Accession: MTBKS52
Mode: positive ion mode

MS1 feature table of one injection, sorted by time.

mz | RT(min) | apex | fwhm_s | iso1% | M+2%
142.969 | 2.40 | 7.1e0 | 8 | - | -
128.952 | 2.41 | 3.8e1 | 5 | - | -
102.095 | 2.41 | 2.1e1 | 13 | - | -
328.204 | 2.43 | 3.3e1 | 2 | - | -
112.959 | 2.43 | 1.0e1 | 4 | - | -
162.024 | 2.43 | 7.1e0 | 4 | - | -
321.102 | 2.44 | 1.2e1 | 6 | - | -
130.969 | 2.44 | 4.1e1 | 9 | - | -
169.052 | 2.44 | 3.1e1 | 2 | - | -
179.059 | 2.44 | 1.2e1 | 4 | - | -
143.960 | 2.44 | 1.1e1 | 4 | - | -
187.068 | 2.45 | 1.5e1 | 3 | - | -
417.250 | 2.48 | 9.1e0 | 4 | - | -
110.026 | 2.48 | 7.4e0 | 3 | - | -
102.091 | 2.49 | 1.9e1 | 8 | - | -
131.052 | 2.55 | 3.0e1 | 2 | - | -
103.055 | 2.55 | 1.8e1 | 3 | - | -
145.933 | 2.58 | 1.2e1 | 6 | - | -
111.024 | 2.61 | 2.2e1 | 6 | - | -
110.021 | 2.61 | 9.9e0 | 6 | - | -
102.093 | 2.63 | 2.3e1 | 17 | - | -
383.165 | 2.66 | 7.1e0 | 4 | - | -
370.010 | 2.66 | 4.4e1 | 3 | - | -
203.144 | 2.66 | 4.2e1 | 2 | - | -
112.963 | 2.67 | 9.4e0 | 6 | - | -
281.156 | 2.68 | 5.6e1 | 3 | - | -
202.110 | 2.71 | 3.4e1 | 2 | - | -
242.106 | 2.71 | 2.7e1 | 3 | - | -
308.098 | 2.72 | 5.7e1 | 4 | - | -
115.967 | 2.72 | 9.4e0 | 6 | - | -
290.170 | 2.74 | 1.0e1 | 3 | - | -
113.966 | 2.76 | 5.5e1 | 44 | - | -
114.972 | 2.76 | 1.5e1 | 11 | - | -
110.017 | 2.77 | 9.1e0 | 4 | - | -
404.161 | 2.77 | 5.3e1 | 4 | - | -
308.101 | 2.77 | 3.7e1 | 3 | - | -
111.020 | 2.77 | 2.3e1 | 9 | - | -
246.152 | 2.77 | 1.1e1 | 3 | - | -
236.952 | 2.78 | 9.1e0 | 4 | - | -
130.011 | 2.82 | 7.2e0 | 5 | - | -
203.144 | 2.86 | 5.2e1 | 3 | - | -
130.012 | 2.88 | 8.1e0 | 3 | - | -
102.094 | 2.92 | 2.4e1 | 11 | - | -
135.104 | 2.93 | 2.6e1 | 3 | - | -
110.021 | 2.93 | 1.3e1 | 4 | - | -
168.063 | 2.94 | 1.2e1 | 4 | - | -
130.970 | 2.96 | 5.0e1 | 50 | - | -
159.972 | 2.97 | 8.6e0 | 8 | - | -
172.002 | 2.97 | 8.0e0 | 5 | - | -
100.511 | 2.99 | 1.0e1 | 6 | - | -
102.020 | 3.00 | 1.0e1 | 4 | - | -
146.064 | 3.02 | 2.4e1 | 2 | - | -
115.963 | 3.02 | 8.1e0 | 2 | - | -
114.973 | 3.05 | 1.9e1 | 5 | - | -
100.508 | 3.05 | 9.0e0 | 5 | - | -
186.962 | 3.08 | 2.7e1 | 13 | - | -
231.178 | 3.09 | 3.5e1 | 2 | - | -
110.019 | 3.09 | 1.2e1 | 10 | - | -
229.159 | 3.09 | 3.2e1 | 4 | - | -
111.022 | 3.09 | 2.2e1 | 15 | - | -
110.023 | 3.10 | 7.1e0 | 4 | - | -
102.096 | 3.11 | 2.3e1 | 3 | - | -
156.968 | 3.11 | 9.1e0 | 3 | - | -
280.130 | 3.12 | 9.1e0 | 2 | - | -
111.024 | 3.16 | 2.6e1 | 6 | - | -
159.962 | 3.17 | 9.1e0 | 5 | - | -
130.972 | 3.18 | 4.3e1 | 12 | - | -
100.013 | 3.20 | 7.1e0 | 4 | - | -
376.180 | 3.23 | 1.4e1 | 5 | - | -
113.067 | 3.23 | 8.2e0 | 3 | - | -
128.951 | 3.25 | 4.2e1 | 12 | - | -
112.960 | 3.25 | 1.0e1 | 3 | - | -
158.007 | 3.27 | 1.8e1 | 12 | - | -
112.967 | 3.28 | 1.1e1 | 7 | - | -
115.967 | 3.30 | 1.6e1 | 4 | - | -
141.961 | 3.31 | 5.2e1 | 9 | - | -
128.954 | 3.31 | 4.6e1 | 9 | - | -
186.957 | 3.31 | 2.7e1 | 8 | - | -
182.973 | 3.31 | 1.5e1 | 8 | - | -
112.959 | 3.32 | 8.1e0 | 5 | - | -
158.003 | 3.33 | 1.3e1 | 8 | - | -
102.092 | 3.36 | 2.2e1 | 36 | - | -
112.017 | 3.36 | 8.1e0 | 4 | - | -
731.188 | 3.37 | 1.0e1 | 3 | - | -
581.171 | 3.38 | 1.7e1 | 3 | - | -
145.933 | 3.38 | 1.4e1 | 5 | - | -
169.974 | 3.39 | 9.1e0 | 5 | - | -
130.970 | 3.40 | 4.2e1 | 10 | - | -
115.964 | 3.40 | 1.6e1 | 8 | - | -
142.965 | 3.42 | 1.2e1 | 4 | - | -
182.965 | 3.42 | 1.0e1 | 5 | - | -
111.980 | 3.42 | 8.3e0 | 5 | - | -
259.121 | 3.42 | 1.5e1 | 9 | - | -
158.007 | 3.43 | 1.3e1 | 7 | - | -
130.010 | 3.47 | 8.1e0 | 10 | - | -
128.957 | 3.48 | 3.6e1 | 5 | - | -
186.962 | 3.48 | 2.5e1 | 4 | - | -
145.935 | 3.49 | 1.2e1 | 7 | - | -
171.996 | 3.49 | 8.1e0 | 5 | - | -
141.962 | 3.51 | 5.3e1 | 20 | - | -
